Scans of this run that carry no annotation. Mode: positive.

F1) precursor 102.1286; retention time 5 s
mz,intensity
60.046,999
102.125,374
60.082,107
58.065,12
84.079,10

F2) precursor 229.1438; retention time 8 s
mz,intensity
229.146,999
187.140,851
128.071,201
54.939,165
69.038,148
187.106,122
175.146,118
59.068,102
128.007,100
169.092,58
146.911,54
127.955,50
55.055,33

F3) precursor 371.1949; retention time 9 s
mz,intensity
371.197,999
59.063,815
129.055,247
268.973,185
95.087,119
147.065,114
166.948,94
354.225,86
111.043,77
354.260,69
354.361,69
352.978,69
266.974,60
330.245,50

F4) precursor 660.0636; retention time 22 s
mz,intensity
112.895,999
320.718,797
526.553,628
114.894,501
528.546,458
586.507,437
318.718,432
262.759,383
322.716,378
246.786,368
336.694,335
292.874,312
586.485,311
378.680,297

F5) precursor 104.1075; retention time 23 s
mz,intensity
104.105,999
60.082,678
58.067,480
59.074,52
56.052,9

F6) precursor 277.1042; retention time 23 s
mz,intensity
277.105,999
112.896,953
136.940,64
96.923,14

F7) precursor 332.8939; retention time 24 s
mz,intensity
136.940,999
234.917,672
332.894,297

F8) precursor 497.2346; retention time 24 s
mz,intensity
316.921,999
136.940,953
218.943,657
234.917,459
497.234,397
398.923,368
300.947,300
332.892,283
414.899,80
202.967,16

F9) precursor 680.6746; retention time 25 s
mz,intensity
582.727,999
663.454,431
484.748,315
310.847,282
292.873,278
234.916,268
316.920,260
288.799,221
582.892,219
580.882,208
286.803,203
136.941,203
318.919,195
620.888,188

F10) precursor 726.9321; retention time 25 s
mz,intensity
628.810,999
530.841,715
292.875,655
726.931,531
546.795,488
332.894,442
234.916,373
334.890,347
448.811,311
528.846,273
546.963,225
300.946,204
136.941,200
268.832,193

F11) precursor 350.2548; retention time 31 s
mz,intensity
350.254,999
59.063,188
333.191,33
292.209,26
292.192,18
315.162,16
167.071,16
268.130,15
191.108,13
297.208,10
117.069,10

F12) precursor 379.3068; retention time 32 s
mz,intensity
379.305,999
88.113,310
362.118,153
362.241,92
334.920,65
294.938,57
344.228,52
304.198,45
330.220,36
250.090,35
114.890,34
281.132,33
252.927,31
305.191,30

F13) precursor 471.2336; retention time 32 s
mz,intensity
471.228,999
341.126,113
180.175,82
348.137,57
301.143,53
180.166,41
269.076,25
59.058,23
59.071,12

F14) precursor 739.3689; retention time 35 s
mz,intensity
414.215,999
739.367,186
425.136,168
364.121,29
364.278,13
453.179,11
364.335,11

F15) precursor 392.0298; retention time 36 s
mz,intensity
376.259,999
375.247,373
149.023,208
350.985,162
377.286,105
167.037,98
149.033,92
293.189,74
279.169,72
374.256,63
185.957,59
167.057,56
205.091,47
168.031,42

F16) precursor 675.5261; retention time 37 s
mz,intensity
675.525,999
487.903,501
300.280,367
599.547,219
460.412,178
376.259,170
486.431,44
425.129,33
140.145,28
437.185,21
388.179,19
453.165,19
263.745,17
488.408,17

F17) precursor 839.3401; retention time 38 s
mz,intensity
453.167,999
464.367,300
425.136,293
839.332,261
463.363,256
88.113,10

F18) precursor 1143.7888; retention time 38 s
mz,intensity
393.286,999
768.536,856
376.259,628
1143.784,342
751.508,282

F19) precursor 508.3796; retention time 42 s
mz,intensity
508.381,999
283.175,130
239.150,121
195.123,105
191.177,104
135.115,88
491.336,72
132.140,41
177.112,38
133.085,36
151.100,36
385.299,34
301.286,30
300.773,26

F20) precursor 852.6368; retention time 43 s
mz,intensity
477.379,999
437.192,525
438.195,522
102.128,37
476.356,13
463.352,11

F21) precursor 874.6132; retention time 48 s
mz,intensity
460.412,999
874.611,665
689.646,153
348.286,16

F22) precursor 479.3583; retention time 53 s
mz,intensity
479.363,999
88.113,122
419.209,65
376.247,23
200.195,17
419.176,16
89.117,15
397.236,12
381.101,8
308.201,7
102.126,6

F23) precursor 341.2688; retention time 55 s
mz,intensity
219.100,999
149.061,367
121.029,345
268.209,308
285.239,212
306.245,188
123.123,179
165.073,138
215.142,132
95.087,122
205.087,116
258.964,115
188.131,98
177.089,95

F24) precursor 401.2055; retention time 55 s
mz,intensity
401.205,999
59.063,557
383.268,82
88.114,75
340.946,52
340.977,41
319.120,40
289.214,29
253.084,27
89.113,26
88.126,16
366.307,11

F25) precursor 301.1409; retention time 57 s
mz,intensity
301.140,999
58.068,39
140.143,34
209.151,17
141.147,15
235.168,12
180.976,11
264.236,10
236.168,9
284.291,7
276.199,7
240.231,6

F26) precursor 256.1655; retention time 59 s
mz,intensity
163.075,999
239.151,617
113.951,370
105.034,295
239.130,269
127.087,267
154.977,229
239.204,162
172.115,110
220.220,93
214.148,92
119.087,80
89.064,76
133.084,73

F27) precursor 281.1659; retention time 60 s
mz,intensity
151.028,999
150.027,887
149.023,666
281.164,421
207.093,270
205.086,108
206.090,99
121.031,57
122.031,49
225.146,48
220.966,36
169.116,29
123.124,27
245.229,25

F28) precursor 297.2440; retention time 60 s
mz,intensity
150.027,999
149.023,977
280.163,467
206.088,314
279.227,65
205.085,64
196.110,56
121.031,47
135.082,35
279.159,31
279.243,28
280.201,25
95.085,22
173.135,20

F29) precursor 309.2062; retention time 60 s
mz,intensity
309.208,999
209.126,454
187.112,358
292.183,358
159.078,321
292.218,298
291.232,268
135.079,261
291.160,238
291.254,238
249.175,220
169.121,181
292.248,179
263.032,170

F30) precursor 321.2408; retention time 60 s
mz,intensity
321.238,999
303.229,140
239.132,96
238.155,38
200.985,35
149.135,30
259.277,30
195.130,26
258.266,20
257.251,20
88.117,17
303.271,16
89.059,12
304.221,11

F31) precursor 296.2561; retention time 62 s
mz,intensity
149.023,999
296.257,415
205.085,199
279.159,185
121.028,25
57.073,13

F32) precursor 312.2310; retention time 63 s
mz,intensity
312.235,999
295.237,166
295.195,106
149.023,97
277.214,76
294.261,68
294.281,59
98.984,55
253.212,54
88.115,53
284.165,48
267.177,47
284.189,38
295.181,38

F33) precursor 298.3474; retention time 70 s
mz,intensity
298.345,999
280.266,165
256.966,118
151.031,106
150.027,98
281.168,88
281.250,76
149.023,48
270.282,41
196.916,36
186.217,33
245.221,30
158.193,29
240.230,20

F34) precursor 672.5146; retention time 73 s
mz,intensity
274.273,999
655.318,801
672.518,321
599.246,74
599.231,58
599.272,48
543.184,41
612.296,38
575.402,27
543.162,22
590.304,22
543.207,18
531.267,15
611.164,14

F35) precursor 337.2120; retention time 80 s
mz,intensity
59.063,999
337.216,998
135.080,48
279.091,43
319.215,37
161.093,34
215.144,31
187.113,29
175.115,20
107.047,17
59.088,15
141.068,14
149.097,11

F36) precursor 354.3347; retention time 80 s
mz,intensity
354.338,999
337.272,228
337.302,114
238.118,77
337.195,68
336.334,68
296.156,64
267.151,61
254.170,59
95.083,48
88.109,35
76.074,32
75.100,32
59.061,29

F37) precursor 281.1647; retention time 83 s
mz,intensity
151.028,999
150.027,705
149.024,466
281.165,362
207.092,217
206.089,86
263.241,49
121.030,35
203.050,22
123.034,22
122.027,21
81.071,21
127.084,18
93.035,17

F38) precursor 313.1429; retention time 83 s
mz,intensity
313.147,999
149.023,694
91.055,524
149.061,347
205.085,254
121.030,215
239.075,73
271.942,46
295.288,37
285.306,36
59.061,29
295.210,21
295.247,21
135.075,20

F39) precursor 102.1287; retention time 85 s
mz,intensity
60.047,999
102.128,845
60.083,222
84.084,22
58.069,21

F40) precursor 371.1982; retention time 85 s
mz,intensity
59.063,999
353.293,732
298.221,505
286.251,353
336.297,306
129.058,300
266.993,273
172.116,219
285.242,188
129.048,174
355.067,157
314.268,148
313.275,148
158.103,140

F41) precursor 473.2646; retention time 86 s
mz,intensity
473.265,999
59.063,142
301.140,38
361.187,30
456.333,20
412.871,19
414.265,13
412.899,13
88.117,9
455.212,7
100.117,6

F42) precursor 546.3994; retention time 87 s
mz,intensity
529.372,999
184.074,616
403.232,237
291.230,155
133.086,89
335.257,75
528.334,68
165.087,56
177.111,51
528.359,45
485.201,40
247.203,37
121.065,34
209.118,30

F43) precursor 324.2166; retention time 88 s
mz,intensity
149.024,999
279.164,994
307.265,309
205.091,305
306.251,272
307.224,218
289.259,159
263.996,135
306.174,109
205.078,104
279.093,104
241.162,97
203.183,89
101.064,83

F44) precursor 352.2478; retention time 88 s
mz,intensity
74.098,999
335.274,242
334.192,121
149.065,107
335.205,80
310.194,77
85.041,61
59.063,59
180.113,30

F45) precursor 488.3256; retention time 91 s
mz,intensity
391.341,999
408.362,366
195.121,104
133.086,60
445.238,54
88.114,51
453.383,49
210.113,48
89.061,37
471.345,32
59.063,28
471.322,26
285.286,25
447.234,23

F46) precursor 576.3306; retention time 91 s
mz,intensity
496.421,999
576.332,858
479.388,324
518.315,267
88.113,222
518.333,169
479.416,163
459.241,86
459.261,85
279.172,76
281.164,58
516.241,57
283.170,52
298.331,45

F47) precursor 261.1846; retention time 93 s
mz,intensity
261.185,999
149.058,561
121.030,299
98.977,111
158.995,84
93.036,66
191.101,64
203.143,62
99.979,59
173.097,54
243.175,52
159.081,52
135.087,50
226.185,46

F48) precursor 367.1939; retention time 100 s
mz,intensity
367.194,999
88.113,211
89.116,63
322.309,28
59.065,18
279.094,18
105.006,13
271.097,10
308.162,10
301.138,10
231.068,10
284.149,10
280.088,9
88.075,9

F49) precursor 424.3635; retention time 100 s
mz,intensity
407.255,999
155.011,271
239.149,221
407.329,104
407.354,51
57.072,47
253.244,41
389.272,41
89.062,41
149.026,34
253.255,33
98.988,29
97.101,26
279.160,23

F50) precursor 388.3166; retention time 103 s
mz,intensity
371.311,999
371.224,505
259.191,422
339.251,345
129.060,313
129.051,276
133.089,259
59.060,255
59.071,242
371.333,216
328.066,203
157.078,188
147.066,182
111.049,177

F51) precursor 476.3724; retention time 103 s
mz,intensity
476.371,999
433.232,160
313.272,32
415.226,28
459.279,16
474.856,13
85.028,11
418.339,10
364.179,8
195.001,8
353.257,6
420.237,6
362.337,6
441.338,5

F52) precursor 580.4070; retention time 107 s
mz,intensity
522.355,999
580.406,187
301.139,131
302.144,122
184.073,88
504.347,53
302.294,16
104.107,12

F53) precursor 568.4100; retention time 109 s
mz,intensity
510.354,999
184.072,261
568.407,186
492.345,24
507.224,16

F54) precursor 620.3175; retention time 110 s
mz,intensity
620.321,999
560.303,110
184.071,55
445.204,27
104.105,24
184.080,14
560.137,13
533.355,9
504.263,8
162.937,7
457.214,7
282.277,6

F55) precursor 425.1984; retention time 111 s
mz,intensity
425.202,999
408.256,217
408.338,177
407.257,70
365.195,70
155.011,48
407.328,35
254.252,31
133.087,29
322.308,28
408.282,23
343.208,21
258.255,19
239.133,18

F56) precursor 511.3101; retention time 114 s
mz,intensity
184.073,999
493.347,470
185.076,297
104.108,157
124.999,52
509.728,47
328.293,46
105.111,45
86.097,33
434.272,19
327.289,19
370.294,19
492.347,19
258.113,18

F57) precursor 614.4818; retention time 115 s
mz,intensity
614.478,999
532.336,212
415.254,137
473.265,72
451.222,46
133.086,28
554.320,24
597.444,22
177.113,20
89.060,12
104.108,9
327.291,6
221.138,5
597.483,5

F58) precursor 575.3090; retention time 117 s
mz,intensity
575.313,999
279.160,114
280.164,96
149.026,84
205.086,75
59.063,66
517.268,48
297.246,32
150.033,21
493.342,19
301.142,15
573.533,13
206.095,12
280.142,9

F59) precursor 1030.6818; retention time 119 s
mz,intensity
1030.679,999
1019.706,110
532.331,31
510.358,30
1020.701,16
1021.700,14
1027.397,14
776.015,13
473.261,9
1027.636,8
533.343,6
511.356,6

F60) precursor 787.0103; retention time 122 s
mz,intensity
532.338,999
787.014,322
473.262,249
533.352,20
104.109,17
784.493,12

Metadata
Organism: Mus musculus
Sample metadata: material: dorsal root ganglia; time: 16 weeks of age; treatment: control diet; strain: C57BL/6
Project: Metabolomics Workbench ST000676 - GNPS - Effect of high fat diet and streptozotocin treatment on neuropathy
